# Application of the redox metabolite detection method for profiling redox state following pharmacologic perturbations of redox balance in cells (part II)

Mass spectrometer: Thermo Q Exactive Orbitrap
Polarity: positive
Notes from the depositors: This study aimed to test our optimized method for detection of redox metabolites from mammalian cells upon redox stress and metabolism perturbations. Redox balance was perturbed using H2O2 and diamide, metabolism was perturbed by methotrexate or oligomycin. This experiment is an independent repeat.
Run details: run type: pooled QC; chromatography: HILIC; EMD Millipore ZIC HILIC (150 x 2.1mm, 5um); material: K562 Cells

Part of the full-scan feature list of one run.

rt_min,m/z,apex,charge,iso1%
2.93,149.117,5.6e4,-,-
2.97,193.144,1.2e5,-,-
2.97,163.098,1.1e5,-,-
2.97,87.092,1.0e5,-,-
2.97,169.134,1.0e5,-,-
2.97,465.376,9.6e4,-,-
2.97,261.121,8.1e4,-,-
2.97,174.055,7.8e4,-,-
2.97,415.042,7.3e4,-,-
2.97,368.425,7.1e4,-,-
2.97,149.082,6.4e4,-,-
2.97,219.124,6.4e4,-,-
2.97,354.285,5.5e4,-,-
2.97,156.138,4.7e4,-,-
2.97,308.279,4.5e4,-,-
3.00,560.470,1.7e5,1,43
3.00,79.029,1.6e5,-,-
3.00,172.152,1.4e5,-,-
3.00,230.916,1.3e5,-,-
3.00,151.012,1.3e5,-,-
3.00,364.136,1.2e5,-,-
3.00,190.050,1.2e5,-,-
3.00,120.048,1.2e5,-,-
3.00,120.056,1.2e5,-,-
3.00,235.913,1.1e5,-,-
3.00,137.082,9.7e4,-,-
3.00,538.163,9.6e4,-,-
3.00,114.066,9.6e4,-,-
3.00,155.082,9.5e4,-,-
3.00,191.129,9.5e4,-,-
3.00,333.334,9.3e4,-,-
3.00,212.033,7.6e4,-,-
3.00,314.146,7.2e4,-,-
3.00,478.389,6.4e4,-,-
3.00,783.569,6.4e4,-,-
3.00,141.091,6.3e4,-,-
3.00,170.129,6.2e4,-,-
3.00,260.150,5.5e4,-,-
3.00,105.954,4.9e4,-,-
3.04,251.185,1.6e5,-,-
